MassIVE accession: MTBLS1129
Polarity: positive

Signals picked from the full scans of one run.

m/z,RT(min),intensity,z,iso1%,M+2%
124.958,7.27,2.2e3,-,-,-
445.122,7.27,2.2e3,-,-,-
410.763,7.28,3.2e3,-,-,-
335.152,7.29,3.7e3,-,-,-
238.943,7.29,2.4e3,-,-,-
768.576,7.29,2.4e3,-,-,-
372.266,7.29,2.3e3,-,-,-
317.177,7.29,6.5e3,1,17,-
343.791,7.29,2.4e3,-,-,-
426.318,7.29,2.1e3,-,-,-
788.616,7.30,8.2e3,-,-,-
450.293,7.30,4.7e3,-,-,-
549.376,7.30,3.3e3,-,-,-
273.914,7.30,2.9e3,-,-,-
502.329,7.30,2.1e3,-,-,-
169.044,7.30,2.0e3,-,-,-
133.063,7.30,4.2e3,-,-,-
570.459,7.31,2.6e3,1,27,-
575.504,7.31,2.1e3,-,-,-
751.413,7.31,1.9e3,-,-,-
217.104,7.31,6.3e3,-,-,-
445.335,7.32,3.3e3,-,-,-
526.437,7.32,2.6e3,-,-,-
502.329,7.32,2.1e3,-,-,-
492.345,7.32,7.7e3,-,-,-
456.227,7.33,3.0e3,-,-,-
526.429,7.33,2.9e3,1,36,-
393.230,7.33,2.4e3,-,-,-
548.406,7.33,2.2e3,-,-,-
604.537,7.33,2.0e3,-,-,-
319.195,7.33,5.0e3,-,-,-
197.621,7.33,3.5e3,-,-,-
423.258,7.33,3.2e3,1,37,-
189.129,7.33,2.6e3,2,41,-
625.514,7.33,2.3e3,-,-,-
206.106,7.33,1.9e3,-,-,-
355.283,7.34,1.0e4,1,29,-
245.227,7.34,9.1e3,1,18,-
413.269,7.34,6.7e3,-,-,-
280.095,7.34,2.9e3,-,-,-
427.305,7.35,4.4e3,-,-,-
201.975,7.35,3.2e3,-,-,-
340.392,7.35,4.8e3,-,-,-
236.073,7.35,2.1e3,-,-,-
311.255,7.36,2.9e3,-,-,-
604.439,7.36,1.9e3,-,-,-
744.590,7.36,2.4e3,-,-,-
702.538,7.36,2.2e3,-,-,-
768.585,7.36,2.1e3,-,-,-
575.497,7.36,2.0e3,-,-,-
326.305,7.37,3.0e3,-,-,-
391.779,7.37,2.0e3,2,64,-
398.760,7.38,3.2e3,-,-,-
713.444,7.38,2.1e3,-,-,-
239.962,7.38,2.0e3,-,-,-
658.509,7.38,2.2e3,1,37,-
266.935,7.38,2.0e3,-,-,-
305.157,7.39,2.1e3,-,-,-
189.109,7.39,1.9e3,-,-,-
125.083,7.40,6.7e3,-,-,-
236.070,7.40,2.1e3,-,-,-
413.265,7.40,6.2e3,-,-,-
560.411,7.40,2.8e3,-,-,-
614.484,7.41,3.1e3,1,38,-
467.371,7.41,2.2e3,-,-,-
461.284,7.41,2.2e3,-,-,-
437.194,7.41,3.8e3,-,-,-
359.243,7.41,2.9e3,-,-,-
735.414,7.41,2.3e3,1,41,-
476.314,7.41,1.9e3,-,-,-
478.327,7.42,7.4e3,-,-,-
492.344,7.42,5.9e3,-,-,-
445.338,7.42,3.2e3,-,-,-
217.104,7.42,6.7e3,-,-,-
504.344,7.42,4.3e3,-,-,-
844.540,7.43,2.3e3,-,-,-
91.008,7.43,2.1e3,-,-,-
570.459,7.44,4.3e3,1,31,-
359.238,7.44,2.9e3,-,-,-
326.163,7.44,1.9e3,-,-,-
308.189,7.44,3.0e3,-,-,-
575.506,7.44,2.2e3,-,-,-
399.259,7.44,2.0e3,-,-,-
104.106,7.44,1.9e3,-,-,-
238.943,7.44,1.9e3,-,-,-
546.485,7.45,7.7e3,1,39,-
578.522,7.45,2.2e3,-,-,-
258.130,7.46,3.1e3,-,-,-
531.386,7.46,2.2e3,-,-,-
625.522,7.46,2.2e3,1,52,-
526.430,7.46,5.2e3,1,34,-
111.091,7.46,2.6e3,-,-,-
189.113,7.46,2.6e3,-,-,-
333.240,7.46,2.1e3,-,-,-
385.168,7.47,5.9e3,-,-,-
373.212,7.47,3.5e3,-,-,-
387.163,7.47,2.3e3,-,-,-
629.548,7.47,2.1e3,-,-,-
435.180,7.47,2.0e3,-,-,-
174.956,7.47,2.0e3,-,-,-
271.158,7.47,2.0e3,-,-,-
479.334,7.47,1.9e3,-,-,-
351.216,7.47,2.0e3,-,-,-
482.408,7.48,3.7e3,1,28,-
305.246,7.48,2.5e3,-,-,-
850.553,7.48,2.1e3,-,-,-
487.355,7.48,2.1e3,-,-,-
338.338,7.49,3.2e3,-,-,-
689.498,7.49,2.2e3,-,-,-
384.308,7.49,3.0e3,-,-,-
604.438,7.50,2.4e3,-,-,-
443.339,7.50,2.3e3,-,-,-
321.212,7.51,9.2e3,-,-,-
310.311,7.51,4.6e3,-,-,-
280.095,7.51,4.0e3,-,-,-
507.496,7.51,2.1e3,-,-,-
428.335,7.51,6.7e3,-,-,-
400.270,7.51,4.7e3,2,56,-
359.242,7.51,3.4e3,-,-,-
236.073,7.51,2.7e3,-,-,-
741.531,7.52,2.2e3,-,-,-
606.554,7.52,3.1e3,-,-,-
258.133,7.52,3.1e3,-,-,-
578.416,7.52,2.4e3,-,-,-
755.537,7.52,2.1e3,-,-,-
217.104,7.53,6.5e3,-,-,-
627.532,7.53,6.4e3,-,-,-
796.517,7.53,2.1e3,1,40,-
274.273,7.53,1.9e3,-,-,-
437.300,7.54,4.5e3,-,-,-
111.091,7.54,2.4e3,-,-,-
575.507,7.54,2.3e3,-,-,-
378.298,7.54,5.5e3,-,-,-
334.205,7.54,3.2e3,-,-,-
625.515,7.54,2.2e3,-,-,-
343.286,7.55,8.1e3,2,49,-
311.150,7.55,7.4e3,1,30,36
548.376,7.55,6.5e3,1,38,-
219.210,7.55,5.1e3,-,-,-
293.178,7.55,2.6e3,-,-,-
318.226,7.55,2.5e3,-,-,-
333.238,7.55,2.2e3,-,-,-
255.232,7.55,2.2e3,-,-,-
352.176,7.55,7.1e3,1,23,42
628.536,7.55,2.9e3,-,-,-
718.573,7.55,1.9e3,-,-,-
368.196,7.56,2.0e3,-,-,-
307.127,7.56,7.7e3,1,16,-
445.336,7.56,3.8e3,-,-,-
377.184,7.56,2.1e3,-,-,-
588.446,7.57,2.1e3,-,-,-
712.453,7.58,5.5e3,-,-,-
429.155,7.58,3.0e3,-,-,-
575.498,7.58,2.3e3,-,-,-
428.172,7.58,2.3e3,-,-,-
386.252,7.58,2.2e3,-,-,-
245.227,7.58,2.1e3,-,-,-
327.215,7.59,1.3e4,1,34,16
669.416,7.59,1.1e4,1,36,10
221.154,7.59,1.1e4,-,-,-
484.435,7.59,9.9e3,1,32,-
411.182,7.59,8.6e3,1,24,-
510.452,7.59,7.0e3,1,35,-
678.505,7.59,6.8e3,-,-,-
235.169,7.59,6.2e3,-,-,-
713.446,7.59,5.7e3,-,-,-
744.591,7.59,5.4e3,-,-,-
359.165,7.59,4.9e3,-,-,-
687.386,7.59,4.6e3,1,42,49
700.488,7.59,3.9e3,1,37,-
400.303,7.59,3.7e3,1,31,-
623.315,7.59,3.2e3,-,-,-
417.198,7.59,2.4e3,-,-,-
815.688,7.59,1.9e3,-,-,-
766.571,7.59,3.8e3,-,-,-
506.492,7.59,3.7e3,-,-,-
207.137,7.59,3.4e3,-,-,-
203.105,7.59,2.5e3,-,-,-
358.166,7.59,2.1e3,-,-,-
280.098,7.60,3.5e3,-,-,-
341.303,7.60,3.2e3,-,-,-
218.151,7.60,2.8e3,-,-,-
583.325,7.60,2.8e3,1,33,-
271.279,7.60,4.4e3,-,-,-
182.962,7.60,4.0e3,-,-,-
111.019,7.60,2.5e3,-,-,-
459.289,7.60,2.1e3,-,-,-
764.545,7.60,2.1e3,-,-,-
633.519,7.61,3.5e3,1,46,-
480.343,7.61,2.9e3,-,-,-
738.469,7.61,1.3e4,1,40,-
577.519,7.61,4.7e3,-,-,-
167.990,7.61,2.3e3,-,-,-
236.073,7.61,2.3e3,-,-,-
715.667,7.61,1.9e3,-,-,-
484.469,7.62,3.4e3,-,-,-
623.324,7.62,2.9e3,-,-,-
271.151,7.62,2.4e3,-,-,-
505.350,7.62,2.3e3,-,-,-
265.253,7.62,2.3e3,-,-,-
